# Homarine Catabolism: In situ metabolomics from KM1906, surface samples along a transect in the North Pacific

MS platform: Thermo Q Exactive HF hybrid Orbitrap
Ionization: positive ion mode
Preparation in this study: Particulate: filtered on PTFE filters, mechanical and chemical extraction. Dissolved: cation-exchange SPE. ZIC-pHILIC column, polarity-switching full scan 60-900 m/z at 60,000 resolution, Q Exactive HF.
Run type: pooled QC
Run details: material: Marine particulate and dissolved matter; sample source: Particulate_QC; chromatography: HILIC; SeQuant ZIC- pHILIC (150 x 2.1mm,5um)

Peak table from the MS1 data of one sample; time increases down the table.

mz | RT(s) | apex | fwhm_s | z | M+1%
582.556 | 593 | 5.9e4 | 8 | - | -
446.553 | 593 | 5.5e4 | 7 | - | -
720.019 | 593 | 1.4e5 | 102 | - | -
227.257 | 593 | 9.7e4 | 20 | - | -
198.965 | 593 | 7.1e4 | 59 | - | -
605.563 | 593 | 6.8e4 | 33 | - | -
181.069 | 594 | 1.9e5 | 20 | - | -
223.064 | 594 | 1.5e5 | 15 | - | -
357.166 | 594 | 1.4e5 | 16 | - | -
343.006 | 594 | 8.8e4 | 21 | - | -
63.027 | 595 | 2.1e5 | 16 | - | -
174.113 | 595 | 9.1e4 | 21 | - | -
225.207 | 595 | 4.3e4 | 7 | - | -
182.059 | 596 | 1.5e5 | 13 | - | -
95.049 | 597 | 9.3e4 | 7 | - | -
144.066 | 597 | 6.2e4 | 14 | - | -
180.073 | 597 | 5.9e4 | 16 | - | -
366.499 | 597 | 4.6e4 | 8 | - | -
164.117 | 597 | 4.5e4 | 12 | - | -
88.113 | 597 | 4.3e4 | 11 | - | -
93.041 | 598 | 6.0e4 | 65 | - | -
186.028 | 598 | 5.2e4 | 5 | - | -
227.253 | 599 | 1.0e5 | 24 | - | -
217.089 | 599 | 5.9e4 | 9 | - | -
130.086 | 599 | 4.5e4 | 12 | - | -
170.048 | 600 | 1.6e5 | 17 | - | -
147.114 | 600 | 4.9e4 | 7 | - | -
94.546 | 601 | 2.1e5 | 18 | - | -
143.004 | 601 | 1.9e5 | 107 | - | -
722.052 | 601 | 8.2e4 | 31 | - | -
105.045 | 601 | 4.3e4 | 13 | - | -
191.074 | 602 | 1.7e5 | 15 | - | -
496.062 | 602 | 5.2e4 | 10 | - | -
180.159 | 602 | 4.7e4 | 9 | - | -
556.554 | 602 | 9.7e4 | 8 | - | -
607.559 | 602 | 6.1e4 | 12 | - | -
286.044 | 602 | 5.7e4 | 5 | - | -
200.962 | 602 | 5.1e4 | 5 | - | -
119.090 | 602 | 4.8e4 | 11 | - | -
199.014 | 602 | 3.6e4 | 9 | - | -
100.040 | 603 | 1.4e5 | 15 | - | -
722.017 | 603 | 1.1e5 | 48 | - | -
233.112 | 603 | 6.5e4 | 10 | - | -
101.071 | 603 | 6.4e4 | 17 | - | -
190.144 | 604 | 2.3e5 | 9 | - | -
209.092 | 604 | 2.0e5 | 12 | - | -
144.102 | 604 | 1.3e5 | 13 | - | -
528.554 | 604 | 8.4e4 | 6 | - | -
876.070 | 604 | 8.4e4 | 7 | - | -
475.551 | 604 | 8.2e4 | 26 | - | -
875.072 | 604 | 8.1e4 | 21 | - | -
725.050 | 604 | 7.7e4 | 13 | - | -
123.966 | 604 | 4.3e4 | 12 | - | -
274.187 | 605 | 7.6e4 | 15 | - | -
602.068 | 605 | 6.5e4 | 6 | - | -
98.097 | 605 | 6.3e4 | 8 | - | -
760.027 | 606 | 6.9e4 | 8 | - | -
185.981 | 606 | 6.4e4 | 10 | - | -
98.072 | 606 | 5.0e4 | 9 | - | -
296.046 | 606 | 4.8e4 | 8 | - | -
871.079 | 606 | 4.7e4 | 6 | - | -
445.554 | 606 | 4.1e4 | 8 | - | -
94.546 | 607 | 2.1e5 | 11 | - | -
339.127 | 607 | 7.4e4 | 11 | - | -
171.995 | 607 | 5.1e4 | 6 | - | -
237.147 | 608 | 1.2e5 | 7 | - | -
185.128 | 608 | 7.8e4 | 7 | - | -
186.028 | 608 | 6.3e4 | 4 | - | -
262.146 | 608 | 5.8e4 | 15 | - | -
178.123 | 609 | 8.2e4 | 28 | - | -
608.558 | 609 | 5.0e4 | 7 | - | -
200.002 | 610 | 4.1e4 | 5 | - | -
95.050 | 611 | 8.0e4 | 13 | - | -
99.056 | 611 | 6.0e4 | 22 | - | -
105.091 | 612 | 5.5e4 | 9 | - | -
149.063 | 612 | 9.4e4 | 5 | - | -
112.062 | 612 | 7.3e4 | 22 | - | -
274.274 | 612 | 6.7e4 | 35 | - | -
451.046 | 612 | 5.0e4 | 6 | - | -
116.071 | 613 | 6.7e4 | 28 | - | -
684.568 | 613 | 6.3e4 | 9 | - | -
138.055 | 613 | 3.9e4 | 10 | - | -
111.039 | 614 | 1.6e5 | 24 | - | -
685.567 | 614 | 7.3e4 | 16 | - | -
216.095 | 614 | 5.2e4 | 33 | - | -
96.045 | 614 | 4.4e4 | 11 | - | -
286.045 | 615 | 7.4e4 | 37 | - | -
246.181 | 615 | 6.8e4 | 17 | - | -
688.562 | 615 | 6.1e4 | 14 | - | -
105.045 | 615 | 5.9e4 | 15 | - | -
668.052 | 615 | 5.6e4 | 7 | - | -
169.072 | 615 | 4.9e4 | 14 | - | -
90.526 | 615 | 4.7e4 | 7 | - | -
225.207 | 616 | 5.9e4 | 14 | - | -
98.072 | 616 | 5.8e4 | 28 | - | -
223.097 | 616 | 4.3e4 | 11 | - | -
141.114 | 617 | 5.6e4 | 29 | - | -
148.097 | 618 | 1.1e5 | 18 | - | -
523.561 | 618 | 1.0e5 | 46 | - | -
613.051 | 618 | 8.6e4 | 42 | - | -
